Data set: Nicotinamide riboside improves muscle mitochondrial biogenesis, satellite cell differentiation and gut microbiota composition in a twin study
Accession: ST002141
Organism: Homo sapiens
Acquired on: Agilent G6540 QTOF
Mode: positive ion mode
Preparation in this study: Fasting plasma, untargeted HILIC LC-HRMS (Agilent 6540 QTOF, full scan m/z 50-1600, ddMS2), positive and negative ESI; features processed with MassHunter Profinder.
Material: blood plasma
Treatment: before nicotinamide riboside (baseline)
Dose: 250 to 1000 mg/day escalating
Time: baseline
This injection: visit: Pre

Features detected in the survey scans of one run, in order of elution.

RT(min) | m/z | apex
11.00 | 484.407 | 4.8e2
11.00 | 410.344 | 4.7e2
11.00 | 318.022 | 4.7e2
11.00 | 396.360 | 4.5e2
11.01 | 365.347 | 5.0e2
11.01 | 149.024 | 4.5e2
11.01 | 251.188 | 4.4e2
11.01 | 566.564 | 4.2e2
11.02 | 226.161 | 1.3e3
11.03 | 702.541 | 6.7e2
11.03 | 462.318 | 4.9e2
11.03 | 196.128 | 4.7e2
11.03 | 116.070 | 4.6e2
11.03 | 585.471 | 4.3e2
11.04 | 277.198 | 6.4e2
11.04 | 300.202 | 5.4e2
11.04 | 213.145 | 4.8e2
11.04 | 152.117 | 4.5e2
11.04 | 422.352 | 4.3e2
11.05 | 409.368 | 9.5e2
11.05 | 606.388 | 4.5e2
11.05 | 711.210 | 4.5e2
11.06 | 309.299 | 7.8e2
11.06 | 169.086 | 5.6e2
11.07 | 164.144 | 5.0e2
11.07 | 237.170 | 4.1e2
11.08 | 605.388 | 1.8e3
11.08 | 172.170 | 6.1e2
11.08 | 383.398 | 5.2e2
11.08 | 162.064 | 4.5e2
11.08 | 166.085 | 4.3e2
11.08 | 289.294 | 4.1e2
11.08 | 341.131 | 3.8e2
11.09 | 454.380 | 4.8e2
11.09 | 484.382 | 4.7e2
11.09 | 407.334 | 3.9e2
11.10 | 688.519 | 5.7e2
11.10 | 349.294 | 4.2e2
11.10 | 528.433 | 4.1e2
11.11 | 72.044 | 6.6e2
11.11 | 234.097 | 6.0e2
11.11 | 676.680 | 4.7e2
11.11 | 326.341 | 4.2e2
11.11 | 364.309 | 4.0e2
11.12 | 351.327 | 6.4e2
11.12 | 89.060 | 6.3e2
11.13 | 340.353 | 1.4e3
11.13 | 199.132 | 7.8e2
11.13 | 251.184 | 7.2e2
11.13 | 347.314 | 6.8e2
11.13 | 381.339 | 6.0e2
11.14 | 337.324 | 9.6e2
11.14 | 313.328 | 7.1e2
11.14 | 230.175 | 6.4e2
11.14 | 659.516 | 5.2e2
11.14 | 240.196 | 4.0e2
11.15 | 152.119 | 4.7e2
11.15 | 208.170 | 4.4e2
11.16 | 227.169 | 1.2e3
11.16 | 334.307 | 7.8e2
11.16 | 392.290 | 5.7e2
11.16 | 553.456 | 4.0e2
11.16 | 318.025 | 3.8e2
11.17 | 251.154 | 4.8e2
11.18 | 585.477 | 7.5e2
11.18 | 365.344 | 6.7e2
11.18 | 256.172 | 4.7e2
11.18 | 300.290 | 4.1e2
11.19 | 337.328 | 8.1e2
11.19 | 356.316 | 4.3e2
11.19 | 124.039 | 4.3e2
11.19 | 146.060 | 3.8e2
11.20 | 123.055 | 7.8e2
11.20 | 256.266 | 6.1e2
11.20 | 300.203 | 4.8e2
11.20 | 279.162 | 4.7e2
11.20 | 716.549 | 4.3e2
11.20 | 406.207 | 4.0e2
11.20 | 341.357 | 4.0e2
11.21 | 229.198 | 1.2e3
11.21 | 429.340 | 6.1e2
11.21 | 498.399 | 4.9e2
11.21 | 152.098 | 4.2e2
11.21 | 223.989 | 3.9e2
11.22 | 227.174 | 1.6e3
11.22 | 358.093 | 1.1e3
11.22 | 351.330 | 9.5e2
11.22 | 152.117 | 7.2e2
11.22 | 251.158 | 6.2e2
11.22 | 746.564 | 4.7e2
11.22 | 225.192 | 4.2e2
11.22 | 542.425 | 3.8e2
11.23 | 344.229 | 4.8e2
11.23 | 294.209 | 4.1e2
11.24 | 378.325 | 9.6e2
11.24 | 174.127 | 4.9e2
11.24 | 408.331 | 4.4e2
11.24 | 289.293 | 4.3e2
11.25 | 237.231 | 7.3e2
11.25 | 277.199 | 6.9e2
11.25 | 364.307 | 5.7e2
11.25 | 498.408 | 3.7e2
11.25 | 161.070 | 3.7e2
11.26 | 195.186 | 8.8e2
11.26 | 172.169 | 5.3e2
11.26 | 283.175 | 4.8e2
11.26 | 242.150 | 3.8e2
11.27 | 234.096 | 5.6e2
11.27 | 300.202 | 5.6e2
11.28 | 409.372 | 9.4e2
11.28 | 209.162 | 7.1e2
11.28 | 410.349 | 6.2e2
11.28 | 760.581 | 5.2e2
11.28 | 806.569 | 5.0e2
11.28 | 305.267 | 3.9e2
11.29 | 199.130 | 7.8e2
11.29 | 288.252 | 4.8e2
11.29 | 572.457 | 4.4e2
11.29 | 508.545 | 3.8e2
11.30 | 365.348 | 4.6e2
11.31 | 659.512 | 6.6e2
11.32 | 547.399 | 6.6e2
11.32 | 782.566 | 5.3e2
11.32 | 563.466 | 4.2e2
11.32 | 216.158 | 3.7e2
11.34 | 279.159 | 6.0e2
11.34 | 732.547 | 5.4e2
11.34 | 172.134 | 4.3e2
11.34 | 198.185 | 4.2e2
11.35 | 239.082 | 1.1e3
11.35 | 223.989 | 6.0e2
11.35 | 213.142 | 6.0e2
11.35 | 213.196 | 5.5e2
11.35 | 228.231 | 4.5e2
11.36 | 199.128 | 1.0e3
11.36 | 354.337 | 6.7e2
11.36 | 138.101 | 6.7e2
11.36 | 406.202 | 4.8e2
11.36 | 759.573 | 4.6e2
11.36 | 388.256 | 4.2e2
11.36 | 135.058 | 3.9e2
11.38 | 227.170 | 1.5e3
11.38 | 366.373 | 1.0e3
11.38 | 195.185 | 7.3e2
11.38 | 372.275 | 6.5e2
11.38 | 193.146 | 6.5e2
11.38 | 440.374 | 5.7e2
11.38 | 268.138 | 3.7e2
11.39 | 193.142 | 7.6e2
11.39 | 230.175 | 7.3e2
11.39 | 125.071 | 5.1e2
11.39 | 235.134 | 4.9e2
11.39 | 126.110 | 4.8e2
11.39 | 256.228 | 4.2e2
11.40 | 466.379 | 5.1e2
11.40 | 344.231 | 4.8e2
11.40 | 645.497 | 4.5e2
11.40 | 336.273 | 3.7e2
11.41 | 251.154 | 5.5e2
11.41 | 452.357 | 5.1e2
11.41 | 133.084 | 3.8e2
11.42 | 213.146 | 8.1e2
11.42 | 758.568 | 6.7e2
11.42 | 289.291 | 6.7e2
11.42 | 245.194 | 5.7e2
11.42 | 234.097 | 5.7e2
11.42 | 410.348 | 5.5e2
11.42 | 659.515 | 5.4e2
11.42 | 114.066 | 5.4e2
11.42 | 110.060 | 5.3e2
11.42 | 272.259 | 5.2e2
11.43 | 528.428 | 5.2e2
11.44 | 429.340 | 5.2e2
11.44 | 300.199 | 5.1e2
11.44 | 325.200 | 4.9e2
11.44 | 708.505 | 4.0e2
11.44 | 484.383 | 3.8e2
11.45 | 223.217 | 5.2e2
11.45 | 171.147 | 4.7e2
11.46 | 72.044 | 1.1e3
11.46 | 181.169 | 5.6e2
11.46 | 484.410 | 5.0e2
11.47 | 378.328 | 1.1e3
11.47 | 325.204 | 7.7e2
11.47 | 337.323 | 6.0e2
11.47 | 396.358 | 5.4e2
11.47 | 294.253 | 4.8e2
11.47 | 388.253 | 4.7e2
11.47 | 268.226 | 4.3e2
11.47 | 306.281 | 4.3e2
11.48 | 111.055 | 6.7e2
11.48 | 133.076 | 6.0e2
11.48 | 283.176 | 5.6e2
11.48 | 200.200 | 4.6e2
11.49 | 644.494 | 9.1e2
11.49 | 112.039 | 7.6e2
11.49 | 408.332 | 7.5e2
11.50 | 243.135 | 8.3e2
11.50 | 256.263 | 7.3e2
11.50 | 209.159 | 6.8e2
11.50 | 356.317 | 5.7e2
11.50 | 169.085 | 5.1e2
11.50 | 358.368 | 4.0e2
11.50 | 283.281 | 3.8e2
11.51 | 440.359 | 5.9e2
11.51 | 711.211 | 5.9e2
11.51 | 383.399 | 5.4e2
11.51 | 298.246 | 4.5e2
11.52 | 237.233 | 8.6e2
11.52 | 216.196 | 7.5e2
11.52 | 218.078 | 6.8e2
11.52 | 352.323 | 5.2e2
11.52 | 349.295 | 5.0e2
11.52 | 144.138 | 4.5e2
11.52 | 111.091 | 3.7e2
11.53 | 147.983 | 8.7e2
11.53 | 251.155 | 7.2e2
11.53 | 394.314 | 5.1e2
11.53 | 367.376 | 4.2e2
11.54 | 157.169 | 6.0e2
11.54 | 290.286 | 5.8e2
11.54 | 392.290 | 5.5e2
11.54 | 216.161 | 5.2e2
11.55 | 255.206 | 4.9e2
11.55 | 241.175 | 4.6e2
11.56 | 227.174 | 1.7e3
11.56 | 239.149 | 1.4e3
11.56 | 126.110 | 5.0e2
11.56 | 252.125 | 4.2e2
11.56 | 183.104 | 4.2e2
11.56 | 204.136 | 4.0e2
11.56 | 760.582 | 3.9e2
11.56 | 152.101 | 3.9e2
11.57 | 498.400 | 7.5e2
11.57 | 337.331 | 5.8e2
11.58 | 142.124 | 6.1e2
11.58 | 156.138 | 5.5e2
11.58 | 323.292 | 5.0e2
11.58 | 107.070 | 4.4e2
11.58 | 208.134 | 4.4e2
11.59 | 195.148 | 1.1e3
11.59 | 343.296 | 6.3e2
11.59 | 209.164 | 6.2e2
11.59 | 369.346 | 4.5e2
11.60 | 394.165 | 7.9e2
11.60 | 437.370 | 5.3e2
11.60 | 350.288 | 4.4e2
11.60 | 234.097 | 4.1e2
11.60 | 171.102 | 4.0e2
11.60 | 208.138 | 3.9e2
11.61 | 229.197 | 1.0e3
11.61 | 176.143 | 8.4e2
11.61 | 121.088 | 6.2e2
11.61 | 306.278 | 5.7e2
11.62 | 280.237 | 6.2e2
11.62 | 340.286 | 5.0e2
11.62 | 209.202 | 3.8e2
11.63 | 199.130 | 1.2e3
11.63 | 372.273 | 7.5e2
11.63 | 528.433 | 5.0e2
11.63 | 407.340 | 4.6e2
11.63 | 123.055 | 3.9e2
11.63 | 312.163 | 3.7e2
11.64 | 279.158 | 6.1e2
11.64 | 251.154 | 5.3e2
11.64 | 224.130 | 5.3e2
11.64 | 300.290 | 4.2e2
11.65 | 178.158 | 7.9e2
11.65 | 89.060 | 4.9e2
11.66 | 150.076 | 4.2e2
11.67 | 213.197 | 5.9e2
11.67 | 297.245 | 4.9e2
11.67 | 716.552 | 4.5e2
11.67 | 283.178 | 4.5e2
11.68 | 157.133 | 7.6e2
11.68 | 462.320 | 7.0e2
11.68 | 422.347 | 6.7e2
11.69 | 227.171 | 1.9e3
11.69 | 454.375 | 6.6e2
11.69 | 153.138 | 5.3e2
11.70 | 133.077 | 7.9e2
11.70 | 498.405 | 6.5e2
11.70 | 74.096 | 5.9e2
11.70 | 125.071 | 4.9e2
11.70 | 172.097 | 4.7e2
11.70 | 178.123 | 4.3e2
11.71 | 227.213 | 4.9e2
11.71 | 172.131 | 4.7e2
11.71 | 732.547 | 3.8e2
11.72 | 322.285 | 1.3e3
11.72 | 206.191 | 6.1e2
11.72 | 152.117 | 5.7e2
11.72 | 141.102 | 4.6e2
11.73 | 337.326 | 7.6e2
11.73 | 356.075 | 6.5e2
11.73 | 226.123 | 6.2e2
11.73 | 213.194 | 5.2e2
11.73 | 215.179 | 4.4e2
11.73 | 163.133 | 3.8e2
11.74 | 242.222 | 8.8e2
11.74 | 440.383 | 7.1e2
11.74 | 224.132 | 6.8e2
11.74 | 344.228 | 5.9e2
11.74 | 200.165 | 5.8e2
11.74 | 288.254 | 5.7e2
11.74 | 167.119 | 5.7e2
11.74 | 243.133 | 5.4e2
11.74 | 225.125 | 4.8e2
11.74 | 252.208 | 4.8e2
11.74 | 240.199 | 4.6e2
11.74 | 146.061 | 4.3e2
11.74 | 170.154 | 3.9e2
11.74 | 267.228 | 3.9e2
11.74 | 542.422 | 3.7e2
11.75 | 283.175 | 5.9e2
11.75 | 213.142 | 5.7e2
11.75 | 484.383 | 5.2e2
11.75 | 313.327 | 4.7e2
11.75 | 392.291 | 4.7e2
11.75 | 563.467 | 4.6e2
11.75 | 116.071 | 3.8e2
11.76 | 230.175 | 7.3e2
11.76 | 237.234 | 6.7e2
11.76 | 147.054 | 6.0e2
11.76 | 279.162 | 5.7e2
11.76 | 382.338 | 5.4e2
11.76 | 354.335 | 5.3e2
11.76 | 196.126 | 4.5e2
11.76 | 126.110 | 4.5e2
11.76 | 211.170 | 3.9e2
11.77 | 312.157 | 4.9e2
11.77 | 110.060 | 4.1e2
11.78 | 251.184 | 8.6e2
11.78 | 209.163 | 8.3e2
11.78 | 182.986 | 5.5e2
11.78 | 572.458 | 3.9e2
11.79 | 172.134 | 6.0e2
11.79 | 256.176 | 5.7e2
11.79 | 255.208 | 5.6e2
11.79 | 256.228 | 5.0e2
11.79 | 169.135 | 4.4e2
11.79 | 100.112 | 4.2e2
11.79 | 786.204 | 4.0e2
11.80 | 688.524 | 5.6e2
11.80 | 198.159 | 5.1e2
11.80 | 206.190 | 4.3e2
11.80 | 252.204 | 3.8e2
11.81 | 378.326 | 1.1e3
11.81 | 208.169 | 6.2e2
11.81 | 165.111 | 4.7e2
11.81 | 153.102 | 4.5e2
11.81 | 103.049 | 4.4e2
11.81 | 369.344 | 4.0e2
11.83 | 325.202 | 7.9e2
11.83 | 319.285 | 7.3e2
11.83 | 171.149 | 5.9e2
11.83 | 145.076 | 5.5e2
11.83 | 542.435 | 4.8e2
11.83 | 318.025 | 3.8e2
11.84 | 131.082 | 5.0e2
11.84 | 283.282 | 4.1e2
11.84 | 280.262 | 3.9e2
11.85 | 234.098 | 7.0e2
11.85 | 352.322 | 6.9e2
11.85 | 410.347 | 5.8e2
11.85 | 708.510 | 5.1e2
11.85 | 689.521 | 4.2e2
11.85 | 421.352 | 4.0e2
11.85 | 272.225 | 3.9e2
11.86 | 193.142 | 9.8e2
11.86 | 167.154 | 5.1e2
11.86 | 466.376 | 4.9e2
11.86 | 147.092 | 4.7e2
11.86 | 133.080 | 4.2e2
11.86 | 318.315 | 4.0e2
11.87 | 322.286 | 1.0e3
11.87 | 242.220 | 6.9e2
11.87 | 172.169 | 6.8e2
11.87 | 289.289 | 5.6e2
11.87 | 178.123 | 4.0e2
11.88 | 143.118 | 1.4e3
11.88 | 528.432 | 4.7e2
11.89 | 343.296 | 4.4e2
11.89 | 134.079 | 4.1e2
11.89 | 152.102 | 4.0e2
11.89 | 484.379 | 3.7e2
11.90 | 277.199 | 6.9e2
11.90 | 498.400 | 5.3e2
11.90 | 354.338 | 4.9e2
11.90 | 149.022 | 4.0e2
11.90 | 542.424 | 3.9e2
11.91 | 216.196 | 5.3e2
11.91 | 400.216 | 4.8e2
11.91 | 126.110 | 4.4e2
11.92 | 337.322 | 8.1e2
11.92 | 496.340 | 7.4e2
11.92 | 237.232 | 7.0e2
11.92 | 334.312 | 6.7e2
11.92 | 107.070 | 6.0e2
11.92 | 156.139 | 5.2e2
